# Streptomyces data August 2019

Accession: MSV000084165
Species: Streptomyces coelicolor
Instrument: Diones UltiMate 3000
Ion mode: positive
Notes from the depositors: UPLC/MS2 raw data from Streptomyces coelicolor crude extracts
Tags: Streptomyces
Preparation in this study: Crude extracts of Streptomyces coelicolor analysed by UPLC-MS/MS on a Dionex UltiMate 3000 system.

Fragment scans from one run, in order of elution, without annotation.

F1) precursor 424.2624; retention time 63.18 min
mass       abundance
316.1899   12
378.2538   3
391.2249   10
392.2331   72
406.2493   100
424.2597   55

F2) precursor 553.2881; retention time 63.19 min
mass       abundance
53.0325    3
154.9818   3
205.0433   100
236.8825   3
262.1629   41
424.2423   61
553.2847   19

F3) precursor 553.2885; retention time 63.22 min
mass       abundance
70.9007    3
205.0432   100
262.1622   48
321.7256   3
424.2425   69
485.4348   4
509.2925   5
539.4371   4
553.2850   30

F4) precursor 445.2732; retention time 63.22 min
mass       abundance
91.0582    11
109.0767   5
128.0191   2
132.9211   3
175.0868   100
231.0770   15
232.0850   6
233.0922   39
319.1914   3
359.0274   5
445.2713   44

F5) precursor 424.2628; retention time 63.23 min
mass       abundance
316.1909   13
374.2234   2
378.2532   4
391.2240   11
392.2333   77
406.2491   100
424.2594   54

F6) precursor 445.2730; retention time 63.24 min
mass       abundance
91.0581    5
109.0766   10
160.0605   3
161.0712   4
167.0555   3
175.0867   100
231.0772   12
232.0848   5
233.0926   37
269.8540   2
288.7552   2
342.9962   3
359.0281   10
445.2711   39

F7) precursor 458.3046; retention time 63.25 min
mass       abundance
202.0976   2
204.1131   2
206.0926   25
212.0822   2
214.0739   2
242.0925   5
257.1157   13
258.1232   2
397.2488   3
410.2804   14
412.2964   2
422.2804   2
440.2914   35
458.3017   100

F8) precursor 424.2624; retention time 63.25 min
mass       abundance
316.1919   9
378.2534   5
391.2251   12
392.2334   63
406.2493   100
424.2594   49

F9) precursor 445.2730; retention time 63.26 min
mass       abundance
91.0580    11
109.0770   4
161.0712   3
166.0521   2
175.0868   100
231.0766   13
232.0847   3
233.0922   39
279.1481   2
425.8012   2
445.2709   41

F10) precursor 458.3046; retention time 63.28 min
mass       abundance
202.0981   2
206.0926   24
212.0812   1
214.0737   2
242.0922   5
257.1158   13
258.1239   2
349.2491   2
397.2493   3
410.2805   12
412.2951   2
422.2817   1
440.2915   38
458.3018   100

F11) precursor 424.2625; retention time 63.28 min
mass       abundance
316.1902   9
350.1849   4
378.2535   4
391.2242   11
392.2331   69
406.2491   100
424.2596   48

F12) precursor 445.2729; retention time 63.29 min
mass       abundance
91.0579    8
109.0766   8
161.0707   4
175.0869   100
231.0761   15
232.0844   4
233.0923   36
359.0265   6
445.2702   43

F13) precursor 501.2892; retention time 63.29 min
mass       abundance
57.0781    2
89.0612    3
181.1070   2
199.9410   3
248.8430   3
336.3117   3
457.2975   12
483.2755   99
501.2860   100

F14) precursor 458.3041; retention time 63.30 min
mass       abundance
187.0867   1
202.0976   2
206.0925   24
214.0739   2
215.0822   1
242.0926   5
257.1158   13
258.1229   2
397.2486   3
410.2802   13
412.2966   2
422.2805   2
440.2914   37
458.3017   100

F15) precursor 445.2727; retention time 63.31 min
mass       abundance
91.0578    4
109.0766   3
161.0711   8
175.0866   100
203.0817   3
231.0764   15
232.0846   4
233.0919   33
359.0276   3
445.2698   39

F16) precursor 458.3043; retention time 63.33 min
mass       abundance
187.0870   1
202.0972   1
206.0926   24
212.0814   2
242.0926   4
257.1160   13
258.1241   2
349.2484   2
397.2488   3
410.2800   14
412.2960   2
422.2803   2
440.2914   36
458.3018   100

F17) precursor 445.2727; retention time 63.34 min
mass       abundance
91.0581    7
161.0706   3
175.0866   100
204.0885   2
231.0761   16
232.0846   6
233.0924   35
359.0300   2
445.2692   44

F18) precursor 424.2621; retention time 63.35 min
mass       abundance
316.1905   12
374.2223   4
378.2542   5
391.2252   12
392.2332   80
406.2493   100
424.2595   58

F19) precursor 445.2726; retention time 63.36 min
mass       abundance
91.0581    3
109.0765   3
161.0711   2
167.0552   2
175.0868   100
201.0658   2
203.0824   3
231.0764   15
232.0847   8
233.0925   35
359.0296   3
427.2588   2
445.2701   41

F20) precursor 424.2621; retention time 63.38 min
mass       abundance
316.1909   12
378.2531   5
391.2254   11
392.2333   74
406.2491   100
424.2595   53

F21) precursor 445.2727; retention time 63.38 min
mass       abundance
91.0584    3
109.0765   6
175.0868   100
231.0766   18
232.0843   13
233.0921   42
359.0288   2
445.2707   41

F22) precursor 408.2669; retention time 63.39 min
mass       abundance
75.0146    2
161.0710   16
212.9655   2
376.2376   14
393.2430   2
408.2645   100

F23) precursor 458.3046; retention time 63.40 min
mass       abundance
206.0926   24
214.0735   2
230.1280   1
242.0925   5
257.1160   14
258.1242   2
349.2475   1
379.2357   1
397.2494   3
410.2802   12
412.2974   2
422.2809   2
440.2914   35
458.3017   100

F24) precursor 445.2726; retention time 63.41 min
mass       abundance
109.0766   3
161.0715   5
175.0867   100
231.0764   19
232.0858   10
233.0921   38
359.0289   3
445.2706   39

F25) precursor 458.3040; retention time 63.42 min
mass       abundance
202.0975   2
206.0926   24
212.0820   2
214.0746   2
230.1292   1
242.0924   5
257.1159   14
258.1242   2
397.2488   3
410.2802   13
412.2962   2
422.2808   2
440.2914   38
458.3018   100

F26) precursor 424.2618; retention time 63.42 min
mass       abundance
316.1915   13
378.2527   5
391.2242   9
392.2331   69
406.2490   100
424.2595   55

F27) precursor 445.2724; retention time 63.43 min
mass       abundance
91.0584    2
109.0770   5
161.0717   5
175.0867   100
204.0908   2
231.0766   20
232.0839   10
233.0923   44
359.0270   3
445.2703   42

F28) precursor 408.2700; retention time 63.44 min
mass       abundance
117.8389   2
161.0715   12
186.1234   2
357.2826   2
376.2369   13
408.2646   100

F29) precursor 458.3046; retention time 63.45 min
mass       abundance
187.0866   2
202.0976   1
206.0925   27
212.0825   1
214.0740   2
242.0919   4
257.1159   14
258.1239   2
397.2493   3
410.2804   13
412.2964   2
422.2787   2
440.2912   36
458.3017   100

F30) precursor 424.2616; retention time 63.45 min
mass       abundance
316.1904   14
378.2544   4
391.2254   12
392.2332   66
406.2493   100
424.2599   55

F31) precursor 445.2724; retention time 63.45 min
mass       abundance
91.0583    4
161.0716   4
175.0868   100
203.0822   2
204.0897   2
231.0763   19
232.0842   10
233.0921   42
445.2699   42

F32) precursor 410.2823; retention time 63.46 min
mass       abundance
80.9018    2
94.0662    3
103.1330   2
138.1499   2
177.0659   73
182.1550   3
232.2054   4
234.2216   50
240.1139   8
365.2606   3
372.7381   2
378.2527   11
392.2680   4
410.2803   100

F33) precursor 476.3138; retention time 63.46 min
mass       abundance
110.1442   4
167.9227   4
174.0375   4
187.0505   8
206.0926   64
398.6955   4
406.1148   4
440.2906   30
458.3021   44
476.3120   100

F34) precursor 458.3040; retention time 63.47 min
mass       abundance
187.0869   2
202.0978   2
206.0925   25
214.0740   2
230.1290   2
242.0922   5
257.1160   14
258.1229   2
397.2496   3
410.2805   13
412.2973   2
422.2818   2
440.2914   37
458.3017   100

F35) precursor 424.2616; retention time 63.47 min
mass       abundance
316.1904   13
378.2533   5
391.2267   9
392.2331   62
406.2491   100
424.2595   56

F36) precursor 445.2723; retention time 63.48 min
mass       abundance
161.0711   5
175.0867   100
202.0734   2
231.0764   19
232.0841   11
233.0921   44
359.0274   4
445.2701   39

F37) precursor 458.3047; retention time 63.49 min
mass       abundance
161.0712   1
187.0872   2
202.0978   2
206.0926   24
242.0925   5
257.1159   15
258.1234   2
349.2481   2
397.2492   3
410.2801   12
412.2965   3
422.2814   2
440.2916   36
458.3018   100

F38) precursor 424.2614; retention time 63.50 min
mass       abundance
316.1904   13
378.2514   4
391.2230   11
392.2329   71
406.2491   100
424.2591   59

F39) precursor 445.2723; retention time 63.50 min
mass       abundance
161.0713   5
175.0868   100
202.0735   4
204.0892   3
231.0768   22
232.0843   14
233.0921   50
445.2700   37

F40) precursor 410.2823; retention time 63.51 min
mass       abundance
94.0656    3
118.1477   2
177.0659   89
192.8252   2
199.9804   2
232.2061   8
234.2215   58
240.1127   4
259.0446   3
378.2531   10
383.7725   2
410.2809   100

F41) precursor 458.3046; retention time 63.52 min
mass       abundance
187.0871   2
202.0982   2
206.0925   24
212.0824   1
214.0731   2
242.0924   5
257.1158   15
258.1243   2
397.2489   3
410.2803   13
412.2967   1
422.2806   2
440.2913   36
458.3017   100

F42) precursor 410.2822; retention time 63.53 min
mass       abundance
82.9368    2
99.0530    2
164.9035   2
165.1812   2
177.0660   100
232.2069   4
234.2219   59
234.2446   4
240.1132   9
277.7719   2
365.2580   5
378.2534   12
392.2726   4
410.2811   99

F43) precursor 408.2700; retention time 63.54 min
mass       abundance
161.0713   11
219.2487   2
302.8874   2
376.2392   12
393.2421   7
408.2649   100

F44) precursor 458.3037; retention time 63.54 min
mass       abundance
202.0970   2
206.0925   24
212.0817   2
214.0742   2
242.0923   5
257.1159   14
258.1233   2
349.2480   2
397.2481   3
410.2806   13
412.2989   2
422.2806   2
440.2914   33
458.3018   100

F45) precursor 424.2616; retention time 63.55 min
mass       abundance
316.1903   10
391.2256   9
392.2334   70
406.2493   100
424.2595   52

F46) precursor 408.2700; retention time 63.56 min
mass       abundance
114.9956   2
161.0709   15
268.1099   2
294.9019   2
355.9380   2
376.2400   16
393.2426   3
408.2644   100

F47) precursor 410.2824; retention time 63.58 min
mass       abundance
92.9383    2
177.0660   100
227.2256   2
232.2062   11
234.2218   71
234.2443   4
240.1147   4
348.7269   2
365.2601   4
378.2528   12
410.2809   87

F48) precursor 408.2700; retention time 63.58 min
mass       abundance
161.0710   15
161.9793   2
376.2380   17
393.2405   3
408.2646   100

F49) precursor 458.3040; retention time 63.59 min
mass       abundance
187.0867   2
202.0978   2
206.0926   26
214.0741   2
242.0922   4
257.1159   16
258.1236   2
349.2490   2
397.2485   3
410.2806   12
412.2972   2
422.2811   2
440.2913   39
458.3018   100

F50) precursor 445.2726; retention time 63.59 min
mass       abundance
91.0580    3
161.0712   5
175.0868   100
177.0660   3
202.0737   3
203.0819   3
204.0897   5
231.0767   25
232.0845   14
233.0922   45
359.0274   3
445.2702   40

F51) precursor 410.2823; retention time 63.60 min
mass       abundance
94.0661    3
150.0405   2
177.0659   100
232.2062   9
234.2218   65
240.1126   4
297.1743   2
334.1129   3
356.6703   2
365.2565   3
378.2527   14
392.2705   3
410.2807   78

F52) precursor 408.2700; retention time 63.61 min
mass       abundance
80.9720    2
161.0708   15
181.2158   2
183.9157   2
303.2873   2
376.2400   14
393.2390   3
408.2645   100

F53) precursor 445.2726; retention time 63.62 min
mass       abundance
161.0709   3
175.0867   100
201.0652   3
204.0897   4
231.0765   24
232.0840   12
233.0922   48
445.2702   40

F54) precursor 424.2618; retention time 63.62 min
mass       abundance
316.1906   10
350.1860   4
378.2522   4
391.2240   10
392.2332   64
406.2492   100
424.2584   54

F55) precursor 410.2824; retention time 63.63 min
mass       abundance
94.0660    3
172.0733   2
177.0659   100
232.2055   8
234.2216   62
313.8489   2
378.2541   14
392.2685   3
410.2805   74

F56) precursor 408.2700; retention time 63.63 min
mass       abundance
70.9895    1
111.8519   2
144.0982   2
161.0712   12
188.1488   2
196.7860   2
349.2165   2
376.2393   15
393.2402   4
399.6503   2
408.2643   100

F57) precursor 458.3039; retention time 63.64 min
mass       abundance
187.0861   2
202.0976   1
206.0926   23
212.0821   1
214.0742   2
242.0922   4
257.1158   12
258.1230   2
397.2494   3
410.2801   14
412.2964   3
422.2809   2
440.2915   36
458.3018   100

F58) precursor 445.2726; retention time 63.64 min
mass       abundance
161.0713   3
175.0867   100
201.0658   3
202.0738   3
204.0898   4
231.0765   30
232.0845   15
233.0920   47
427.2618   3
445.2700   41

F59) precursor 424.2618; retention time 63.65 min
mass       abundance
177.0663   2
316.1913   12
378.2532   6
391.2253   12
392.2333   68
406.2491   100
424.2584   52

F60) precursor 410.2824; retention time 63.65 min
mass       abundance
177.0659   100
232.2051   9
234.2218   64
240.1125   3
303.6963   2
324.0865   2
365.2583   4
378.2521   14
392.2693   3
410.2807   69
